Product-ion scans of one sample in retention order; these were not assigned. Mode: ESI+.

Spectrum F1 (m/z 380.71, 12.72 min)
71.16 6, 85.19 9, 89.15 65, 107.18 5, 130.22 6, 133.22 36, 151.25 5, 173.54 10, 177.29 9, 195.32 100, 196.32 10, 363.67 26, 364.67 6

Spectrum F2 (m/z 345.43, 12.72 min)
60.42 3, 78.57 3, 89.15 4, 91.07 18, 93.48 3, 102.13 3, 158.07 3, 162.05 3, 173.54 24, 173.55 7, 237.14 4, 251.39 4, 297.88 3, 303.34 5, 345.43 100, 345.55 4, 345.58 6

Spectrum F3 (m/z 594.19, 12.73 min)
146.84 3, 173.54 4, 309.63 29, 310.62 100, 311.62 23, 327.66 31, 328.67 8, 594.19 32

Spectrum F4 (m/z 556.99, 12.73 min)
87.13 4, 89.15 84, 90.15 4, 130.22 7, 133.22 80, 134.22 6, 177.29 25, 221.36 5, 283.46 6, 327.53 5, 371.60 100, 372.60 25, 539.95 4, 556.99 22

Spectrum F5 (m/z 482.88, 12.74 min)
71.16 5, 85.19 3, 89.15 73, 90.15 3, 103.14 3, 133.22 57, 134.22 3, 177.29 20, 195.32 5, 239.39 5, 283.46 100, 284.46 15, 297.45 4, 465.84 15, 466.85 5, 482.88 8

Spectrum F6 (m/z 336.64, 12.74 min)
71.16 23, 81.03 5, 83.16 3, 85.19 17, 89.15 61, 91.07 6, 107.18 3, 130.22 6, 133.22 16, 151.25 100, 152.25 5, 164.82 3, 173.54 19, 173.55 9, 210.39 6, 295.41 3, 307.76 4, 319.60 25, 320.61 7, 336.38 4

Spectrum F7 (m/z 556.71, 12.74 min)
87.13 3, 89.15 76, 133.22 73, 177.29 24, 221.36 5, 283.46 5, 327.53 5, 355.42 4, 371.60 100, 539.95 3, 556.99 33

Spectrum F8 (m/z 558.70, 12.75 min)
89.15 100, 90.15 19, 91.15 7, 130.22 4, 133.22 69, 134.22 32, 135.22 8, 146.85 5, 173.55 4, 177.29 19, 178.29 11, 179.29 4, 223.28 5, 225.27 3, 284.46 4, 327.53 4, 355.42 5, 356.42 5, 357.42 16, 358.42 4, 371.60 23, 372.60 48, 373.60 57, 541.96 5, 559.00 46

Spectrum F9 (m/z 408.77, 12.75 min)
64.62 4, 71.16 5, 76.11 3, 89.15 54, 94.69 3, 96.01 4, 106.42 4, 107.18 4, 122.66 4, 133.22 32, 145.84 3, 151.25 9, 173.54 14, 195.32 100, 196.32 5, 197.39 5, 209.31 4, 226.28 4, 255.69 4, 362.83 4, 391.73 8

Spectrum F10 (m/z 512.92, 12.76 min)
89.15 73, 90.15 3, 130.22 6, 133.22 75, 134.22 5, 177.29 18, 221.36 4, 239.39 5, 283.46 5, 327.53 100, 328.53 19, 495.88 4, 512.92 14

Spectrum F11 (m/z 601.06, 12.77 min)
87.13 7, 89.15 100, 90.15 4, 130.22 8, 133.22 90, 134.22 6, 173.54 3, 177.29 27, 221.36 6, 283.46 3, 327.53 3, 371.60 5, 415.67 96, 416.67 22, 584.02 4, 601.06 41

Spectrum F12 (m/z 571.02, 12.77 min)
85.19 5, 87.13 4, 89.15 100, 90.15 3, 133.22 86, 134.22 5, 173.54 4, 173.55 3, 177.29 24, 221.36 4, 239.39 5, 283.46 3, 327.52 4, 371.57 4, 371.60 86, 372.60 20, 553.98 17, 554.99 10, 571.02 31

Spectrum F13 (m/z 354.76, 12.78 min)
61.38 2, 62.80 2, 80.12 2, 87.13 2, 92.76 2, 95.18 2, 99.18 2, 101.44 2, 102.14 2, 103.18 2, 125.86 2, 173.54 23, 173.55 5, 175.24 2, 232.47 2, 309.21 6, 332.25 3, 354.74 4, 354.76 100, 354.79 2

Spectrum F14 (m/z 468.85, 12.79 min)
89.15 64, 133.22 47, 177.29 16, 195.32 5, 239.39 5, 283.46 100, 284.46 12, 451.81 4, 468.85 5

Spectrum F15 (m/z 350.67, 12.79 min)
61.06 4, 71.16 42, 85.19 19, 89.15 59, 91.07 5, 95.18 4, 133.22 11, 142.21 4, 146.84 4, 146.85 5, 151.25 100, 152.25 4, 156.88 4, 161.84 4, 171.31 5, 173.54 6, 173.55 4, 181.11 3, 185.12 4, 198.16 3, 216.59 4, 309.53 5, 333.63 24, 334.64 7, 350.61 4

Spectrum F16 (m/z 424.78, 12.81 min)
89.15 48, 130.22 4, 133.22 43, 151.25 4, 177.29 7, 195.32 4, 239.39 100, 240.39 9

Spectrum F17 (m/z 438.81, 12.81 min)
71.16 9, 85.19 6, 87.13 4, 89.15 61, 133.22 52, 151.25 6, 173.54 4, 177.29 8, 195.32 5, 239.39 100, 240.39 9, 253.38 4, 421.77 28, 422.77 6, 438.81 3

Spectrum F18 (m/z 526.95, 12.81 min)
71.16 9, 85.19 5, 87.13 3, 89.15 86, 130.21 4, 133.22 85, 134.22 5, 177.29 26, 195.32 4, 221.36 4, 239.39 7, 283.46 6, 327.53 100, 328.53 24, 509.91 25, 510.91 11, 526.95 24

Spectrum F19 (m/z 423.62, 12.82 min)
89.15 73, 90.15 15, 130.22 7, 133.22 55, 134.22 20, 151.25 6, 173.54 3, 177.29 8, 178.29 5, 195.32 6, 239.39 100, 240.39 89, 328.41 4, 365.56 5, 384.52 4, 408.75 6

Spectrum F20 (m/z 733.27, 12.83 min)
85.19 7, 87.13 14, 89.15 100, 98.11 4, 117.21 8, 122.67 3, 130.22 7, 133.22 81, 173.54 14, 173.55 12, 177.29 25, 221.36 12, 257.50 12, 301.57 10, 352.20 3, 516.59 4, 524.15 4, 547.88 22, 548.88 13, 626.21 4, 709.07 4, 716.23 16, 717.24 14, 733.28 61, 733.34 5

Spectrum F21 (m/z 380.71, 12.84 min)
89.15 49, 107.18 3, 130.22 5, 133.22 28, 151.25 6, 177.29 6, 195.32 100, 196.32 7

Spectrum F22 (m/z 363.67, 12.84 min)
71.16 4, 89.15 100, 107.18 7, 130.22 5, 133.22 44, 151.25 22, 177.29 8, 195.32 88, 196.32 5, 363.61 8

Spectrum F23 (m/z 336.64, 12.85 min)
71.16 4, 73.10 6, 89.15 61, 107.18 3, 130.22 5, 133.22 13, 151.25 100, 152.25 5, 173.54 6

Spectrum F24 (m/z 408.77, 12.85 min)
87.13 3, 89.15 57, 90.15 6, 107.18 4, 133.22 35, 134.22 6, 151.25 8, 173.54 4, 177.29 7, 195.32 100, 196.32 6, 197.39 6, 239.39 7, 240.39 7, 408.77 6

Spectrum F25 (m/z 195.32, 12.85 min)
71.03 4, 73.01 5, 89.15 100, 113.08 4, 114.08 20, 126.07 3, 133.22 28, 135.18 5, 136.18 9, 146.84 3, 146.85 4, 151.25 5, 152.45 4, 155.14 6, 169.89 3, 173.54 8, 195.32 16

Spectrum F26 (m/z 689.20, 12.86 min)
85.19 9, 87.13 10, 89.15 100, 90.15 4, 117.21 6, 130.22 9, 131.20 4, 133.22 73, 173.54 9, 177.29 25, 221.36 4, 257.50 9, 265.43 4, 283.46 5, 301.57 8, 503.81 23, 504.81 9, 672.16 25, 673.17 15, 689.20 58

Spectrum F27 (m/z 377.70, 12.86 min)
66.99 4, 67.93 4, 71.16 72, 85.15 11, 85.19 41, 89.15 100, 95.18 6, 100.96 5, 107.18 7, 112.07 5, 133.22 56, 138.34 6, 143.25 20, 146.85 6, 151.25 29, 173.54 18, 177.29 12, 188.79 5, 195.32 91, 196.32 10, 249.01 5, 286.67 6, 296.30 5, 311.82 6, 337.44 8, 377.70 30

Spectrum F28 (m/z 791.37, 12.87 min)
87.13 12, 89.15 70, 109.16 6, 119.37 5, 128.22 6, 130.22 6, 130.60 6, 133.22 77, 135.54 6, 153.11 7, 157.47 7, 173.54 15, 173.55 24, 177.29 35, 221.36 9, 274.18 8, 283.89 10, 327.53 8, 337.47 9, 371.36 8, 591.94 33, 592.95 15, 687.18 9, 774.33 33, 775.33 19, 791.37 100

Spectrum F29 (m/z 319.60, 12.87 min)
71.16 6, 85.19 4, 89.15 45, 107.18 3, 133.22 8, 151.21 3, 151.25 34, 166.25 16, 173.54 13, 173.55 4, 201.25 3, 219.27 11, 278.49 25, 279.37 100, 279.49 7

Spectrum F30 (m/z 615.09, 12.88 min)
85.19 5, 87.13 6, 89.15 100, 90.15 9, 117.21 6, 130.22 9, 132.64 6, 133.22 77, 134.22 11, 137.13 5, 164.72 5, 173.54 40, 177.29 20, 178.29 10, 206.21 6, 206.31 6, 249.19 5, 251.84 5, 283.46 9, 312.76 5, 327.53 6, 415.67 43, 416.67 47, 417.67 9, 486.08 6, 599.06 29

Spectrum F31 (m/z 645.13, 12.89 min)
85.19 10, 87.13 9, 89.15 100, 90.15 3, 117.21 8, 130.22 8, 131.20 4, 133.22 81, 134.22 5, 177.29 26, 221.36 8, 257.50 8, 301.57 7, 459.74 33, 460.74 7, 628.09 37, 629.10 14, 645.13 71

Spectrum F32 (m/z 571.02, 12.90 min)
85.19 8, 87.13 6, 89.15 100, 90.15 4, 103.14 4, 130.22 8, 133.22 85, 134.22 6, 173.54 5, 177.29 28, 221.36 7, 239.39 4, 283.46 6, 327.53 5, 371.60 86, 372.60 19, 553.98 21, 554.98 10, 571.02 38

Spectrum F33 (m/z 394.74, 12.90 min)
71.16 35, 85.19 22, 87.13 8, 89.15 77, 90.15 15, 101.16 9, 130.21 9, 133.22 50, 134.22 19, 141.08 4, 173.54 24, 177.29 12, 178.29 7, 185.07 4, 195.32 100, 196.32 58, 196.81 4, 197.32 7, 206.06 3, 354.76 7, 355.63 6, 378.70 99, 379.68 15, 379.71 12

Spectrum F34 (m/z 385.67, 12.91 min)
66.61 2, 76.21 2, 91.07 2, 112.36 2, 116.81 2, 122.49 2, 130.12 5, 130.26 2, 172.48 2, 173.31 2, 173.54 12, 173.55 3, 176.11 2, 176.15 2, 188.37 2, 188.62 2, 219.26 2, 270.93 2, 319.59 2, 323.93 2, 324.65 9, 339.68 2, 345.58 3, 346.19 2, 385.67 100

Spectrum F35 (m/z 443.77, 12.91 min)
66.74 2, 70.23 2, 76.23 2, 89.15 3, 141.01 3, 143.21 3, 146.85 4, 146.86 4, 173.54 4, 194.21 3, 213.46 2, 229.52 3, 256.11 3, 291.18 2, 321.89 2, 331.46 13, 345.58 3, 354.60 3, 369.61 2, 372.57 2, 387.58 7, 417.35 3, 443.74 11, 443.77 100

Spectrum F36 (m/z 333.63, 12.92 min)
69.14 3, 71.16 99, 85.19 70, 89.15 100, 90.15 4, 107.18 6, 130.22 10, 133.22 25, 151.25 92, 152.25 4, 165.22 8, 173.54 14, 173.55 4, 333.63 8, 333.67 3

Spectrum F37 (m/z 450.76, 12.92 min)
66.62 5, 84.30 5, 89.10 5, 89.15 21, 90.23 5, 93.63 5, 104.20 5, 114.66 5, 124.02 4, 133.22 11, 141.23 5, 173.54 49, 216.80 5, 239.39 8, 243.38 4, 243.46 5, 259.22 5, 263.61 5, 283.46 9, 301.01 5, 315.50 7, 356.74 5, 360.68 28, 361.68 7, 363.67 5, 367.72 6, 450.77 100

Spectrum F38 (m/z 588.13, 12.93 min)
74.03 3, 87.79 2, 88.09 2, 89.15 7, 97.78 3, 108.05 2, 113.78 3, 122.27 2, 133.22 4, 139.20 2, 139.48 2, 173.54 19, 173.55 33, 173.55 7, 403.88 3, 494.91 3, 588.05 3, 588.13 100

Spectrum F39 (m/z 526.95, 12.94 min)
71.16 7, 85.19 6, 87.13 4, 89.15 85, 90.15 4, 130.22 8, 133.22 84, 134.22 5, 177.29 21, 221.36 4, 239.39 6, 283.46 5, 327.53 100, 328.53 19, 509.91 23, 510.91 12, 526.95 22

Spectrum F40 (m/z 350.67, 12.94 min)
71.16 46, 85.19 34, 87.13 4, 89.15 63, 107.18 4, 130.22 3, 133.22 21, 151.25 100, 152.25 6, 333.63 38, 334.63 10

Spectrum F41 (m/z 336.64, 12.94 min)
71.16 9, 85.19 5, 89.15 60, 91.07 4, 107.18 3, 130.22 7, 133.22 13, 151.25 100, 152.25 5, 173.54 16, 210.39 3, 319.60 7

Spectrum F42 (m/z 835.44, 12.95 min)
89.15 71, 124.00 6, 131.20 11, 133.22 89, 134.22 10, 141.08 7, 147.77 6, 149.30 6, 151.66 8, 166.93 7, 173.54 100, 177.29 36, 193.99 8, 208.79 9, 247.60 8, 290.06 9, 302.48 10, 307.27 8, 353.57 10, 369.62 8, 429.75 10, 432.47 8, 523.12 9, 537.07 9, 625.31 12, 636.02 50, 637.02 40, 835.45 44

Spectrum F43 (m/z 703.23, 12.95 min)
89.15 100, 90.15 9, 100.76 4, 103.25 4, 121.02 4, 133.22 53, 134.22 9, 146.84 4, 146.84 5, 146.85 5, 173.54 8, 177.29 20, 178.29 9, 198.86 5, 221.36 6, 223.17 4, 236.18 4, 354.57 4, 395.77 4, 439.61 4, 503.81 22, 504.81 36, 505.82 12, 664.11 8, 687.20 9

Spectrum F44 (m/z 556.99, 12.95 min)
73.14 5, 85.19 14, 87.13 6, 89.15 100, 117.21 5, 130.22 11, 133.22 79, 134.22 5, 173.55 6, 177.29 29, 221.36 6, 257.50 11, 301.57 8, 327.52 4, 371.60 44, 372.60 9, 539.95 48, 540.95 28, 556.99 39

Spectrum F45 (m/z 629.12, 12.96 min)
81.03 6, 89.15 72, 108.24 6, 130.22 11, 133.22 100, 134.22 9, 154.76 6, 173.54 42, 173.55 36, 177.29 29, 221.36 6, 239.39 7, 250.71 6, 255.48 63, 256.49 11, 259.46 6, 350.30 7, 368.18 5, 370.78 6, 371.60 6, 415.67 82, 416.67 13, 588.13 15, 589.14 14, 612.04 6, 628.94 6, 629.00 15, 629.12 43

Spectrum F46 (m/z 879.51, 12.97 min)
96.96 5, 112.19 6, 116.74 7, 133.22 23, 140.67 7, 158.45 7, 173.53 15, 173.54 100, 188.44 8, 192.98 9, 210.76 8, 218.01 11, 300.54 10, 465.92 9, 542.02 11, 746.99 11, 748.40 10

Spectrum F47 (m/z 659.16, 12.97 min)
85.19 4, 87.13 9, 89.15 100, 90.15 4, 130.22 8, 131.20 4, 133.22 97, 134.22 6, 173.54 10, 177.29 31, 221.36 6, 283.46 3, 371.60 4, 415.67 4, 459.74 79, 460.74 17, 642.12 12, 643.12 6, 659.16 60

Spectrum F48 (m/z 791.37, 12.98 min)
87.13 10, 89.15 78, 90.15 3, 130.21 3, 131.20 6, 133.22 100, 134.22 11, 173.54 11, 173.55 6, 175.27 4, 177.29 37, 178.29 5, 221.36 11, 309.50 5, 547.87 3, 591.95 68, 592.95 38, 791.37 60

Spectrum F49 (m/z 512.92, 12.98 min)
71.16 15, 85.19 11, 89.15 100, 90.15 5, 117.21 4, 130.22 8, 133.22 79, 134.22 6, 177.29 22, 221.36 5, 239.39 4, 257.50 10, 283.46 5, 301.57 6, 327.53 58, 328.53 11, 495.88 54, 496.88 26, 512.92 24, 513.01 8

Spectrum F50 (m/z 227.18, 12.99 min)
54.10 6, 54.60 6, 61.44 6, 72.93 6, 80.34 7, 82.08 6, 91.07 100, 92.39 5, 92.68 6, 95.37 6, 100.07 7, 100.21 11, 101.07 10, 118.10 13, 121.09 6, 131.20 5, 141.14 8, 144.10 7, 166.38 6, 173.54 37, 173.55 12, 180.30 6, 186.37 7, 209.37 6, 215.77 6, 227.40 8

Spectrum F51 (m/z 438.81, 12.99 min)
71.16 11, 85.19 7, 89.15 85, 90.15 16, 133.22 62, 134.22 18, 151.25 5, 177.29 11, 178.29 5, 195.32 6, 239.39 100, 240.39 72, 241.39 8, 283.46 4, 422.77 35, 423.75 4

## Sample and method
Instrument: Orbitrap ID-X
Run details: method: Orbitrap ID-X, positive mode, MS2; run type: blank
Dataset: DOM Interlab-LCMS 2021 - lab13
Tags: DOM, Interlab study
